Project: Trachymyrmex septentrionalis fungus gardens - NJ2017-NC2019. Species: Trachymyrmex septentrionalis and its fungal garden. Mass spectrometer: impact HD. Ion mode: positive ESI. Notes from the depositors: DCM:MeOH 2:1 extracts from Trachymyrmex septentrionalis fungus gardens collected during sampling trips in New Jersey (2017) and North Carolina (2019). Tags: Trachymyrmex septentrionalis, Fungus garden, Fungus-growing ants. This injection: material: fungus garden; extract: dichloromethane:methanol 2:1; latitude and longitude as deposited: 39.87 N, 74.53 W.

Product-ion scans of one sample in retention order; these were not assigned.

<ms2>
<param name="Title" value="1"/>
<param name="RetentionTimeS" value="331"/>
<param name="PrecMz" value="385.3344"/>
<masses>81.032 83.048 95.053 96.047 97.031 97.068 103.016 107.053 109.068 121.070 123.087 137.103 149.106 268.284 269.287 282.305 292.286 293.286 310.297 311.298 312.297 385.333</masses>
<heights>0.05 0.08 0.08 0.10 0.11 0.04 0.06 0.11 0.08 0.05 0.06 0.06 0.12 1.00 0.17 0.07 0.27 0.09 0.54 0.22 0.05 0.28</heights>
</ms2>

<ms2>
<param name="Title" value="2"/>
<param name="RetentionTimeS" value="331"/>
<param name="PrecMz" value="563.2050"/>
<masses>103.022 131.020 148.996 167.010 184.051 201.031 253.070 281.104 293.108 295.111 323.114 387.078 441.131 459.139 473.131 474.139 491.150 545.192 546.200 561.346 561.396 563.204</masses>
<heights>0.18 0.67 0.12 0.10 0.37 0.12 0.26 0.12 0.19 0.10 0.14 0.19 0.14 0.23 0.22 0.13 0.17 0.22 0.10 0.12 1.00 0.19</heights>
</ms2>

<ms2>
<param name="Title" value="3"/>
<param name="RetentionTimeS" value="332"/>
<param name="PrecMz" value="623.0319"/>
<masses>269.921 287.935 289.929 290.915 291.925 331.943 351.949 353.947 393.963 413.970 415.966 455.983 457.977 475.990 477.985 540.004 541.007 558.014 623.032</masses>
<heights>0.04 0.04 0.06 0.04 0.04 0.10 0.08 0.05 0.18 0.14 0.10 0.19 0.04 0.19 0.36 0.90 0.09 0.28 1.00</heights>
</ms2>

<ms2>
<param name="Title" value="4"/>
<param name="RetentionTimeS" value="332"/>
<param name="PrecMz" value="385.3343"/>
<masses>71.046 83.050 93.035 96.046 97.030 97.067 100.043 103.018 107.053 109.069 121.070 135.089 149.105 268.283 269.290 275.259 282.298 292.285 293.268 310.297 311.296 385.335</masses>
<heights>0.05 0.08 0.08 0.07 0.12 0.12 0.06 0.09 0.05 0.07 0.05 0.10 0.05 1.00 0.16 0.07 0.07 0.27 0.14 0.57 0.18 0.11</heights>
</ms2>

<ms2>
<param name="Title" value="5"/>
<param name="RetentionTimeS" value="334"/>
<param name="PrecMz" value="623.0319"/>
<masses>125.962 269.922 289.929 331.943 333.939 351.952 373.956 393.962 395.960 413.970 415.966 455.982 457.978 475.988 477.984 478.984 540.003 541.005 558.014 623.032</masses>
<heights>0.04 0.04 0.06 0.10 0.04 0.06 0.04 0.17 0.04 0.12 0.12 0.15 0.05 0.20 0.32 0.04 0.82 0.10 0.28 1.00</heights>
</ms2>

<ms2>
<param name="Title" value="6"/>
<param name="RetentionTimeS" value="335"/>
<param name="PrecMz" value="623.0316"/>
<masses>269.922 289.929 290.913 291.927 331.943 333.940 351.950 373.955 393.962 413.969 415.966 455.981 457.980 475.989 477.985 540.004 541.006 558.014 623.031</masses>
<heights>0.04 0.06 0.04 0.04 0.10 0.04 0.08 0.04 0.22 0.14 0.13 0.16 0.05 0.20 0.33 0.90 0.08 0.30 1.00</heights>
</ms2>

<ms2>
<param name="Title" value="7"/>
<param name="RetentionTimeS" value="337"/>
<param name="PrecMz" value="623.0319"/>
<masses>269.921 289.930 290.914 291.926 311.936 329.947 331.943 351.950 353.945 373.955 393.962 395.960 413.971 415.966 455.983 457.979 475.990 477.984 540.004 541.006 558.015 623.031</masses>
<heights>0.04 0.08 0.05 0.04 0.04 0.04 0.10 0.07 0.05 0.04 0.21 0.05 0.13 0.13 0.18 0.05 0.22 0.32 0.89 0.09 0.30 1.00</heights>
</ms2>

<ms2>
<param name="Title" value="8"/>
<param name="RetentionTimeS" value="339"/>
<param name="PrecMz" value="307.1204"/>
<masses>103.021 105.038 107.016 107.054 117.039 119.019 119.054 129.041 131.020 132.027 135.052 147.054 161.032 163.014 167.007 175.053 176.060 203.050 204.054 221.061 222.066 307.120</masses>
<heights>0.34 0.07 0.06 0.08 0.08 0.05 0.10 0.11 1.00 0.08 0.07 0.13 0.05 0.23 0.05 0.19 0.06 0.92 0.06 0.76 0.09 0.51</heights>
</ms2>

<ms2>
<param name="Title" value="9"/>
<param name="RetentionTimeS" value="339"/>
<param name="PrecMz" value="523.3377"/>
<masses>184.050 305.160 481.289 481.360 482.289 483.346 491.309 503.382 520.467 521.329 523.336</masses>
<heights>0.03 0.04 0.20 0.05 0.05 0.04 0.08 0.03 0.03 0.05 1.00</heights>
</ms2>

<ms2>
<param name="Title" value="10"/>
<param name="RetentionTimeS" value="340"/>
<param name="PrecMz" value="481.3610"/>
<masses>107.054 109.071 159.090 171.091 175.127 219.122 371.208 372.211 411.319 439.312 440.382 441.388 442.389 479.224 479.276 479.342 481.359</masses>
<heights>0.03 0.05 0.03 0.03 0.03 0.03 0.04 0.04 0.09 0.11 0.75 0.28 0.03 0.07 0.12 0.16 1.00</heights>
</ms2>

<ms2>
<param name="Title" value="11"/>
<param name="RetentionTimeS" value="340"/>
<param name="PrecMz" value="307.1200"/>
<masses>103.021 105.037 107.053 119.055 129.041 131.020 132.024 133.035 135.052 147.054 160.026 161.035 163.015 175.015 175.053 185.037 201.033 203.050 204.052 221.062 222.067 307.121</masses>
<heights>0.36 0.06 0.12 0.13 0.18 0.86 0.12 0.07 0.08 0.20 0.16 0.08 0.28 0.11 0.25 0.09 0.08 1.00 0.15 0.58 0.08 0.53</heights>
</ms2>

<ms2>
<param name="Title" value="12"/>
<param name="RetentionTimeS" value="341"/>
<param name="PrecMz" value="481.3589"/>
<masses>137.032 163.122 193.102 219.156 371.207 439.310 440.315 440.384 441.387 442.399 445.269 479.276 479.348 481.361</masses>
<heights>0.04 0.01 0.01 0.01 0.01 0.02 0.01 0.21 0.07 0.01 0.01 0.04 0.02 1.00</heights>
</ms2>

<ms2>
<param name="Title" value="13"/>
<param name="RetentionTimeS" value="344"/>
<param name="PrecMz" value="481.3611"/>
<masses>95.052 107.054 111.083 133.073 135.088 137.031 139.049 147.051 147.093 161.072 163.124 325.196 371.207 413.327 425.328 440.381 441.385 460.379 478.334 479.272 479.345 481.361</masses>
<heights>0.01 0.01 0.01 0.01 0.01 0.03 0.01 0.01 0.01 0.01 0.01 0.01 0.02 0.01 0.01 0.10 0.06 0.01 0.03 0.03 0.03 1.00</heights>
</ms2>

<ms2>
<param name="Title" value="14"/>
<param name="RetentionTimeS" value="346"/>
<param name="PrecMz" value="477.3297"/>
<masses>83.049 123.049 137.032 149.033 149.107 157.075 177.069 219.156 221.094 251.029 307.096 308.106 363.162 371.213 385.338 413.326 440.383 460.367 475.304 477.329</masses>
<heights>0.10 0.05 0.05 0.05 0.04 0.04 0.04 0.05 0.04 0.22 0.23 0.06 0.12 0.09 0.04 0.04 0.37 0.05 0.07 1.00</heights>
</ms2>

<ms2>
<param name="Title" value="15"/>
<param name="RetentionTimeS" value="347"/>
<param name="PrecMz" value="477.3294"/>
<masses>105.037 119.055 121.072 123.090 137.031 139.049 147.089 161.070 221.097 225.023 251.029 281.036 299.045 307.097 331.216 363.165 364.161 371.212 413.336 440.383 460.376 477.329</masses>
<heights>0.05 0.06 0.05 0.05 0.05 0.05 0.08 0.07 0.06 0.09 0.24 0.12 0.10 0.22 0.06 0.29 0.08 0.09 0.08 0.36 0.08 1.00</heights>
</ms2>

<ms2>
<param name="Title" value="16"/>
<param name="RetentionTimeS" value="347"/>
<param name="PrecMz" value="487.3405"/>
<masses>285.171 381.307 423.319 424.321 427.313 439.314 441.328 469.328 470.331 471.331 485.108 485.324</masses>
<heights>0.05 0.06 0.28 0.11 0.05 0.04 0.05 1.00 0.31 0.05 0.10 0.05</heights>
</ms2>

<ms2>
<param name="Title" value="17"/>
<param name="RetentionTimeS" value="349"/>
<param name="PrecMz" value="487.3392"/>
<masses>135.090 331.182 381.309 423.319 424.320 425.323 427.315 441.331 469.326 470.330 471.331 485.107 485.319 485.354 485.405</masses>
<heights>0.05 0.04 0.10 0.27 0.08 0.05 0.04 0.04 1.00 0.40 0.09 0.11 0.08 0.06 0.08</heights>
</ms2>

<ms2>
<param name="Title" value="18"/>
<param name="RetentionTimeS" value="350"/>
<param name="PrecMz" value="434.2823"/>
<masses>95.053 105.037 107.054 122.999 135.088 147.089 154.989 201.106 201.142 203.160 219.157 221.096 222.098 233.172 235.112 249.130 250.136 280.142 432.384</masses>
<heights>0.05 0.07 0.04 0.05 0.05 0.05 0.04 0.04 0.04 0.04 0.05 1.00 0.12 0.06 0.07 0.05 0.05 0.07 0.05</heights>
</ms2>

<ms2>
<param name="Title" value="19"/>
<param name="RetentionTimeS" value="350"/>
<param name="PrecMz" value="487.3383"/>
<masses>133.073 137.106 189.142 271.153 331.181 381.310 409.302 423.320 424.321 425.336 427.312 439.322 469.325 470.329 471.331 485.107 485.321 485.356 485.406</masses>
<heights>0.04 0.05 0.05 0.06 0.04 0.06 0.04 0.26 0.11 0.06 0.06 0.07 1.00 0.33 0.08 0.12 0.07 0.05 0.05</heights>
</ms2>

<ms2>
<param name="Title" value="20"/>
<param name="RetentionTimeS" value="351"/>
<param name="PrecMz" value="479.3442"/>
<masses>67.016 121.071 135.085 149.103 177.104 184.049 207.010 223.043 225.026 251.032 281.034 299.048 300.042 308.103 364.169 383.320 384.326 440.382 441.385 477.261 477.334 479.344</masses>
<heights>0.02 0.02 0.02 0.04 0.02 0.03 0.03 0.03 0.02 0.03 0.04 0.05 0.02 0.02 0.03 0.13 0.04 0.09 0.03 0.02 0.08 1.00</heights>
</ms2>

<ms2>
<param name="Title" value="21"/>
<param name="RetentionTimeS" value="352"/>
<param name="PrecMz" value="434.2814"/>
<masses>79.018 95.051 107.054 119.055 121.072 133.072 135.086 145.073 147.091 159.091 173.107 175.124 187.128 189.144 201.140 203.159 215.161 221.096 222.099 233.172 234.058 432.385</masses>
<heights>0.04 0.05 0.07 0.06 0.04 0.11 0.05 0.05 0.09 0.06 0.05 0.05 0.07 0.07 0.04 0.15 0.07 1.00 0.15 0.07 0.04 0.04</heights>
</ms2>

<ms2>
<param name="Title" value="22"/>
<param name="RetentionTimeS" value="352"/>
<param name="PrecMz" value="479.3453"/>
<masses>81.033 135.089 147.088 168.041 177.141 187.124 251.032 281.040 287.152 307.101 364.172 383.325 440.384 451.273 477.325 479.345</masses>
<heights>0.03 0.02 0.02 0.02 0.02 0.02 0.02 0.02 0.02 0.03 0.02 0.05 0.04 0.02 0.07 1.00</heights>
</ms2>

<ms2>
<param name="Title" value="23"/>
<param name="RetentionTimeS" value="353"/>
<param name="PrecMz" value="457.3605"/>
<masses>95.050 107.053 109.069 121.071 133.072 135.088 149.106 161.108 163.124 175.124 177.140 189.143 191.158 203.158 204.162 215.158 219.153 231.191 233.173 297.246 411.355 412.360</masses>
<heights>0.38 0.57 0.36 0.50 0.27 0.30 0.39 0.32 0.76 0.39 0.44 0.60 0.52 0.61 0.21 0.20 0.38 0.22 0.20 0.22 1.00 0.33</heights>
</ms2>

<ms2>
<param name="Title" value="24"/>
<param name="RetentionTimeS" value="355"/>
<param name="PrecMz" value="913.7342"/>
<masses>163.123 177.139 189.142 191.157 192.161 203.159 204.162 205.176 215.159 217.174 233.172 235.151 247.153 249.168 393.344 411.354 412.359 421.340 439.351 440.354 441.360 457.364</masses>
<heights>0.16 0.06 0.12 0.77 0.14 0.36 0.08 0.12 0.13 0.09 0.15 0.07 0.08 0.31 0.12 1.00 0.30 0.12 0.94 0.31 0.08 0.13</heights>
</ms2>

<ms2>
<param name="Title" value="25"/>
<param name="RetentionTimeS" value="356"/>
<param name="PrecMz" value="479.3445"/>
<masses>175.088 184.053 217.139 355.215 356.215 357.224 454.360 476.332 477.327 479.345</masses>
<heights>0.01 0.01 0.01 0.11 0.03 0.01 0.02 0.01 0.04 1.00</heights>
</ms2>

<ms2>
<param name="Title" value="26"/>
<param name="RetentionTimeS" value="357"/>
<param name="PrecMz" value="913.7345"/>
<masses>163.124 189.142 191.158 192.161 203.159 205.173 217.177 221.171 231.193 233.173 235.152 247.153 249.169 250.171 393.345 411.355 412.358 413.362 439.351 440.355 441.358 457.361</masses>
<heights>0.12 0.09 0.81 0.13 0.40 0.14 0.06 0.06 0.06 0.07 0.06 0.06 0.31 0.05 0.11 1.00 0.28 0.06 0.92 0.33 0.06 0.09</heights>
</ms2>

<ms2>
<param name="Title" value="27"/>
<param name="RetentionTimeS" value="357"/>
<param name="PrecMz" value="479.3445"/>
<masses>81.031 93.037 133.074 355.214 356.221 416.351 454.366 477.298 477.331 479.346</masses>
<heights>0.01 0.01 0.01 0.12 0.03 0.01 0.03 0.03 0.04 1.00</heights>
</ms2>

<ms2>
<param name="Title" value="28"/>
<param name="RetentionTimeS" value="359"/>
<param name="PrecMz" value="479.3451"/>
<masses>97.066 119.053 140.043 147.087 149.074 151.046 151.119 167.046 168.041 175.126 185.113 187.125 189.140 217.135 221.096 355.213 356.216 373.223 381.312 454.366 477.328 479.344</masses>
<heights>0.01 0.01 0.01 0.01 0.01 0.02 0.01 0.03 0.05 0.02 0.01 0.01 0.02 0.01 0.02 0.16 0.03 0.02 0.01 0.02 0.11 1.00</heights>
</ms2>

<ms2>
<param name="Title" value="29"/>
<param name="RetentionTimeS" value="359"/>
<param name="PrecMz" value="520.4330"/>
<masses>100.043 102.022 133.068 145.073 149.106 151.049 153.028 159.092 163.049 215.163 233.169 277.166 401.335 467.376 477.323 479.310 479.345 480.314 480.347 491.312 492.310 520.433</masses>
<heights>0.01 0.05 0.01 0.01 0.01 0.01 0.01 0.01 0.01 0.01 0.01 0.01 0.01 0.01 0.01 0.03 0.03 0.02 0.01 0.04 0.01 1.00</heights>
</ms2>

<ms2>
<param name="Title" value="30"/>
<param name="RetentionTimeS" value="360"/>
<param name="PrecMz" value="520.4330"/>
<masses>100.044 102.022 123.086 137.033 153.029 159.094 163.050 205.102 363.252 401.333 463.317 467.382 477.328 478.332 479.301 479.343 491.307 492.316 502.424 517.347 518.372 520.433</masses>
<heights>0.01 0.04 0.01 0.01 0.01 0.01 0.01 0.01 0.01 0.01 0.01 0.01 0.02 0.01 0.01 0.02 0.03 0.01 0.01 0.01 0.01 1.00</heights>
</ms2>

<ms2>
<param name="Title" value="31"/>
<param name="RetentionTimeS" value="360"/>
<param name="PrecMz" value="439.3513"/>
<masses>81.033 95.051 109.070 119.055 123.086 133.073 135.087 137.105 145.075 147.090 149.107 161.108 163.122 187.128 189.140 191.156 201.142 203.158 205.174 422.373 437.192 439.356</masses>
<heights>0.30 0.61 0.31 0.50 0.41 0.44 0.70 0.44 0.38 0.81 0.64 0.38 0.56 0.30 1.00 0.78 0.31 0.66 0.42 0.29 0.59 0.59</heights>
</ms2>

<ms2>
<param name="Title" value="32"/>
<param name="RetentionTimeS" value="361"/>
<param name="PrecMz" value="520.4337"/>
<masses>100.041 102.022 163.050 205.100 363.257 477.329 478.335 479.316 480.314 480.338 491.311 518.379 520.433</masses>
<heights>0.01 0.02 0.01 0.01 0.01 0.04 0.01 0.03 0.01 0.01 0.02 0.01 1.00</heights>
</ms2>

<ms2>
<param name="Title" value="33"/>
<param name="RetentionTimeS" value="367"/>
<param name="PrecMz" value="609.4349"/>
<masses>123.088 127.010 135.088 145.074 147.091 157.075 159.091 171.094 173.110 175.089 211.130 225.147 253.181 317.271 383.355 393.344 394.346 411.355 412.358 429.367 430.372 607.256</masses>
<heights>0.06 0.08 0.11 0.10 0.10 0.12 0.17 0.08 0.09 0.08 0.08 0.09 0.11 0.08 0.20 0.89 0.36 1.00 0.28 0.14 0.06 0.15</heights>
</ms2>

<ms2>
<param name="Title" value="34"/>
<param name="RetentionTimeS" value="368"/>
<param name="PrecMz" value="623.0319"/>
<masses>269.923 287.935 289.931 290.914 331.943 333.938 351.950 353.947 373.956 393.963 395.958 413.970 415.967 455.983 457.978 475.988 477.985 478.984 540.004 541.006 558.014 623.032</masses>
<heights>0.04 0.04 0.07 0.04 0.11 0.04 0.10 0.06 0.04 0.21 0.05 0.13 0.11 0.19 0.07 0.22 0.36 0.04 0.92 0.11 0.34 1.00</heights>
</ms2>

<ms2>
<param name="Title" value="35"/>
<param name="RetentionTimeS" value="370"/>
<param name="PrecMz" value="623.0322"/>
<masses>125.962 269.922 289.930 291.924 329.949 331.942 333.938 351.951 353.946 373.957 393.962 395.960 413.970 415.965 455.983 457.978 475.989 477.985 540.005 541.009 558.015 623.032</masses>
<heights>0.04 0.04 0.07 0.05 0.04 0.11 0.04 0.07 0.05 0.04 0.21 0.04 0.13 0.12 0.18 0.06 0.20 0.36 0.94 0.10 0.34 1.00</heights>
</ms2>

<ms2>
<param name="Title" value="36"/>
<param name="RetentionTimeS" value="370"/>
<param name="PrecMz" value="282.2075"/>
<masses>133.061 134.068 135.071 210.107 211.116 282.206</masses>
<heights>0.03 0.70 0.08 0.08 0.13 1.00</heights>
</ms2>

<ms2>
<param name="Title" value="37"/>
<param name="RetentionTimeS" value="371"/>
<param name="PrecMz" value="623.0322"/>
<masses>269.924 289.930 290.914 291.924 329.948 331.943 333.938 351.951 353.945 373.956 393.963 395.958 413.969 415.967 455.983 457.979 475.990 477.985 540.004 541.006 558.016 623.031</masses>
<heights>0.05 0.08 0.05 0.04 0.05 0.11 0.05 0.08 0.05 0.05 0.24 0.04 0.15 0.15 0.18 0.07 0.22 0.37 0.94 0.12 0.31 1.00</heights>
</ms2>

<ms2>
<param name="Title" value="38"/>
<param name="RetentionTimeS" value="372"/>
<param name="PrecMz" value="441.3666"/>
<masses>95.051 107.053 109.068 119.055 121.071 133.072 135.089 147.089 149.106 159.090 161.107 163.124 175.125 177.141 189.141 191.158 201.144 203.159 205.174 217.176 219.155 220.158</masses>
<heights>0.10 0.16 0.16 0.14 0.19 0.12 0.21 0.12 0.09 0.10 0.18 0.14 0.18 0.32 0.11 0.26 0.10 0.14 0.11 0.23 1.00 0.14</heights>
</ms2>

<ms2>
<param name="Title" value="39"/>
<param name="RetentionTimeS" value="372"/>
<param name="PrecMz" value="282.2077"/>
<masses>134.068 135.072 210.108 211.115 282.208</masses>
<heights>1.00 0.04 0.08 0.18 1.00</heights>
</ms2>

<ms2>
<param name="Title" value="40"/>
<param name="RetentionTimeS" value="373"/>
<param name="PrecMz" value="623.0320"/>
<masses>269.921 287.934 289.929 290.915 291.924 331.943 333.938 349.955 351.951 353.945 373.956 393.963 413.969 415.966 455.982 457.978 475.990 477.985 540.004 541.006 558.015 623.033</masses>
<heights>0.04 0.04 0.06 0.04 0.04 0.13 0.04 0.04 0.08 0.05 0.04 0.21 0.14 0.13 0.17 0.05 0.21 0.35 0.87 0.10 0.30 1.00</heights>
</ms2>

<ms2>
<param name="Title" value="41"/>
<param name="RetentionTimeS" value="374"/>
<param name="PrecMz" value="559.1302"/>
<masses>149.106 223.042 225.042 226.026 227.023 266.986 268.984 281.119 283.249 284.992 299.046 300.050 301.049 356.057 357.058 358.056 359.058 512.404 516.338 556.393 557.406 559.131</masses>
<heights>0.04 0.03 0.07 0.04 0.05 0.03 0.04 0.04 0.05 0.06 0.06 0.04 0.07 0.07 0.11 0.04 0.04 0.06 0.06 0.15 0.08 1.00</heights>
</ms2>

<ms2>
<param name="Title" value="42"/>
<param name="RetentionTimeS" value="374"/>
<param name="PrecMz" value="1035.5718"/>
<masses>255.063 259.154 260.157 489.204 528.263 545.268 561.264 562.272 693.360 694.368 732.426 733.431 766.429 936.575 937.582 969.576 970.580 971.577 1002.573 1003.581 1004.590 1035.572</masses>
<heights>0.09 0.24 0.10 0.20 0.09 0.12 0.29 0.10 0.14 0.12 0.12 0.09 0.09 0.11 0.20 0.41 0.29 0.19 0.71 0.42 0.22 1.00</heights>
</ms2>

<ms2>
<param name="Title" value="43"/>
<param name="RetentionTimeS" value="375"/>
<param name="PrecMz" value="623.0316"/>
<masses>289.930 331.942 351.949 353.946 393.963 413.970 415.965 455.982 457.980 475.989 477.985 478.983 540.003 541.006 558.015 623.032</masses>
<heights>0.06 0.08 0.05 0.04 0.15 0.09 0.10 0.14 0.05 0.14 0.30 0.04 0.79 0.08 0.23 1.00</heights>
</ms2>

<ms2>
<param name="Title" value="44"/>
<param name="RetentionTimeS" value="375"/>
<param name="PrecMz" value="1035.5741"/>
<masses>259.153 260.158 489.199 494.360 495.357 528.265 529.269 561.264 562.371 563.382 567.364 693.360 694.369 709.361 766.418 937.586 969.579 970.580 1002.572 1003.582 1004.594 1035.568</masses>
<heights>0.41 0.17 0.20 0.27 0.11 0.24 0.12 0.28 0.22 0.14 0.13 0.17 0.12 0.12 0.11 0.13 0.47 0.39 0.63 0.30 0.12 1.00</heights>
</ms2>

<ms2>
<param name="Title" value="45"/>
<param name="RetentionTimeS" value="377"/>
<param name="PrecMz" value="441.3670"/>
<masses>95.051 109.069 121.071 123.087 133.072 135.089 145.074 147.090 149.105 161.109 175.124 177.140 189.142 191.158 201.142 203.158 217.176 219.154 405.343 423.357 439.313 441.372</masses>
<heights>0.26 0.25 0.24 0.19 0.28 0.32 0.16 0.15 0.26 0.23 0.31 0.27 0.17 0.26 0.17 0.22 0.17 1.00 0.17 0.21 0.23 0.17</heights>
</ms2>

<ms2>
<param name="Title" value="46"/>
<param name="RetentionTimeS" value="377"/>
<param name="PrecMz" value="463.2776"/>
<masses>95.052 121.073 123.087 135.088 137.031 140.047 145.000 145.075 149.108 159.090 168.043 177.031 355.214 356.220 357.219 373.224 431.327 444.320 445.321 461.319 461.352 463.276</masses>
<heights>0.02 0.02 0.02 0.03 0.02 0.02 0.02 0.02 0.02 0.03 0.02 0.04 0.41 0.07 0.03 0.04 0.02 0.02 0.03 0.03 0.03 1.00</heights>
</ms2>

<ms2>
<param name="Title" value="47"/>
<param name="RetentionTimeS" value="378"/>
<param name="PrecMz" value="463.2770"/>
<masses>69.031 137.032 140.043 149.068 159.092 168.042 299.047 355.212 356.215 381.353 399.353 426.365 427.361 447.315 461.351 463.277</masses>
<heights>0.08 0.08 0.18 0.06 0.05 0.31 0.06 0.21 0.17 0.05 0.06 0.07 0.12 0.06 0.14 1.00</heights>
</ms2>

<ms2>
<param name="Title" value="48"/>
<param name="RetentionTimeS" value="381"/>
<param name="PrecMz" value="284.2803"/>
<masses>69.030 83.049 88.040 102.057 107.054 116.076 172.142 214.194 282.265 284.281</masses>
<heights>0.02 0.03 0.08 0.12 0.02 0.06 0.03 0.04 0.03 1.00</heights>
</ms2>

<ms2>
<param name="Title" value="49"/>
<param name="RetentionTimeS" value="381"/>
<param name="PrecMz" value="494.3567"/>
<masses>85.062 95.051 107.053 137.108 152.045 189.138 237.090 355.215 356.214 451.316 452.323 466.394 477.339 478.332 491.306 491.362 491.395 492.323 494.356</masses>
<heights>0.01 0.01 0.01 0.01 0.01 0.01 0.02 0.14 0.02 0.04 0.02 0.01 0.02 0.01 0.01 0.02 0.02 0.02 1.00</heights>
</ms2>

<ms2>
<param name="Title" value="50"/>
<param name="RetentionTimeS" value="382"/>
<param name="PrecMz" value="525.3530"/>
<masses>111.050 121.070 139.008 167.045 205.170 267.103 465.329 481.358 483.376 493.321 494.324 505.334 507.345 508.342 522.375 522.413 523.347 525.352</masses>
<heights>0.01 0.01 0.01 0.02 0.01 0.02 0.02 0.01 0.02 0.03 0.01 0.02 0.04 0.01 0.01 0.01 0.23 1.00</heights>
</ms2>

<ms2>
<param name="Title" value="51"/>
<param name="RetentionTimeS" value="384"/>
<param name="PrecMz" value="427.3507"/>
<masses>95.051 107.053 109.069 119.055 121.071 123.086 133.072 135.088 137.104 138.108 147.089 149.106 161.107 163.124 175.125 179.119 203.159 205.174 231.192 232.195 245.208 427.351</masses>
<heights>0.17 0.17 0.22 0.08 0.33 0.17 0.12 0.26 1.00 0.14 0.12 0.14 0.15 0.09 0.14 0.11 0.08 0.11 0.48 0.09 0.22 0.14</heights>
</ms2>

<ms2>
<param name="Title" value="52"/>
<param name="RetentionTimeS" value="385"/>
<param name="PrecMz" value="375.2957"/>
<masses>69.029 95.051 157.075 159.091 183.093 193.079 195.093 197.109 207.096 208.105 209.112 211.127 221.115 222.122 223.129 234.122 235.128 236.136 249.147 250.155 251.162 375.295</masses>
<heights>0.07 0.07 0.43 0.23 0.10 0.08 0.10 0.16 0.17 0.13 0.29 0.23 0.11 0.16 0.39 0.13 0.32 0.18 0.78 0.61 0.33 1.00</heights>
</ms2>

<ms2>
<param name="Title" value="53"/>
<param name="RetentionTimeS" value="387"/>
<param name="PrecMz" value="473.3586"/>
<masses>95.051 107.053 109.069 121.070 123.086 133.073 135.088 137.104 147.089 149.106 161.107 163.122 175.124 179.120 197.132 205.175 206.179 217.175 231.192 245.209 427.350 428.353</masses>
<heights>0.33 0.22 0.33 0.53 0.20 0.19 0.25 0.95 0.25 0.33 0.33 0.17 0.21 0.23 0.16 0.80 0.15 0.17 1.00 0.43 0.89 0.27</heights>
</ms2>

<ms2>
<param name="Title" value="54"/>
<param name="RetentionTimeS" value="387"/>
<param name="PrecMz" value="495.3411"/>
<masses>109.070 121.071 123.010 123.051 125.067 137.107 185.018 245.206 291.180 355.215 437.340 438.340 452.316 453.331 477.325 478.332 492.345 493.245 493.326 493.424 495.340</masses>
<heights>0.03 0.02 0.02 0.02 0.02 0.02 0.02 0.02 0.05 0.06 0.05 0.02 0.02 0.02 0.03 0.03 0.02 0.02 0.16 0.02 1.00</heights>
</ms2>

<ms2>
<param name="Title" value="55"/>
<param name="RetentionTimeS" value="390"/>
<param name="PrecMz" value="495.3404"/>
<masses>105.039 109.069 122.029 168.038 179.080 191.083 205.170 221.094 231.194 249.132 427.340 437.338 447.216 451.311 452.318 453.327 463.311 477.327 493.344 493.413 495.341</masses>
<heights>0.03 0.03 0.03 0.04 0.04 0.03 0.04 0.07 0.03 0.03 0.03 0.13 0.03 0.03 0.04 0.06 0.04 0.05 0.15 0.05 1.00</heights>
</ms2>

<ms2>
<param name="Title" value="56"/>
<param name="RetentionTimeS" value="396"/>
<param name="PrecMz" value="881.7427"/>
<masses>119.055 441.367 442.370 443.375 451.312 452.315 767.292</masses>
<heights>0.05 1.00 0.31 0.07 0.16 0.04 0.06</heights>
</ms2>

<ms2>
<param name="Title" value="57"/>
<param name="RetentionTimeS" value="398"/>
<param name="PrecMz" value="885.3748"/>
<masses>119.055 441.367 442.370 443.371 495.125 649.214 689.244 690.246 767.293 768.296 807.326 808.331 885.373</masses>
<heights>0.28 1.00 0.49 0.11 0.04 0.14 0.16 0.06 0.32 0.16 0.21 0.11 0.54</heights>
</ms2>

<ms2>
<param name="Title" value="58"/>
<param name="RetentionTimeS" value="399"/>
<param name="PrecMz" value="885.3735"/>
<masses>91.019 119.055 377.048 441.369 442.370 455.098 495.124 571.169 572.168 575.266 649.212 650.216 689.245 690.248 729.273 767.293 768.297 769.302 807.327 808.330 883.574 885.373</masses>
<heights>0.06 0.59 0.08 0.22 0.11 0.05 0.09 0.09 0.05 0.07 0.26 0.10 0.28 0.14 0.05 0.63 0.27 0.09 0.34 0.21 0.07 1.00</heights>
</ms2>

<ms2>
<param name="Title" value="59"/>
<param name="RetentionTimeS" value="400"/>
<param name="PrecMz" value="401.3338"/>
<masses>81.032 95.051 107.053 109.069 121.070 131.058 135.089 157.074 159.092 163.086 163.124 173.111 175.088 187.127 197.111 205.173 211.128 365.315 366.308 383.321 384.322 401.333</masses>
<heights>0.09 0.19 0.12 0.09 0.06 0.06 0.11 0.08 0.15 0.11 0.06 0.06 0.19 0.07 0.07 0.06 0.10 0.10 0.07 0.33 0.07 1.00</heights>
</ms2>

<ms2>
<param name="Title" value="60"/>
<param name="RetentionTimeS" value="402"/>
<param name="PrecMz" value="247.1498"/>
<masses>83.023 107.026 124.057 125.061 148.059 149.063 165.089</masses>
<heights>0.04 0.06 1.00 0.05 0.17 0.05 0.13</heights>
</ms2>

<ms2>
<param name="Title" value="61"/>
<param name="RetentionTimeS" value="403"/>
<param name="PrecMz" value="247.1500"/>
<masses>107.028 124.057 125.060 148.060 165.087</masses>
<heights>0.05 1.00 0.09 0.32 0.16</heights>
</ms2>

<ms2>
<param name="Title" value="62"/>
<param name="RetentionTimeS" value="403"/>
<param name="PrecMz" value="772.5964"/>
<masses>145.073 155.117 184.051 245.210 247.225 257.210 274.238 275.223 276.226 280.247 282.266 292.250 293.251 300.277 301.278 310.260 364.310 556.509 574.517 575.522 592.527 593.534</masses>
<heights>0.11 0.11 0.62 0.14 0.16 0.32 0.36 0.56 0.13 0.20 0.14 0.58 0.13 1.00 0.26 0.16 0.08 0.17 0.57 0.25 0.45 0.18</heights>
</ms2>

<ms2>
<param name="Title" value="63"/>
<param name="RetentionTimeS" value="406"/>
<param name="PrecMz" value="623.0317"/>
<masses>289.930 331.942 351.950 393.963 395.960 413.971 415.967 455.982 457.978 475.989 477.984 478.985 540.004 541.006 558.015 623.031</masses>
<heights>0.06 0.09 0.05 0.19 0.04 0.09 0.11 0.15 0.06 0.18 0.31 0.04 0.82 0.09 0.26 1.00</heights>
</ms2>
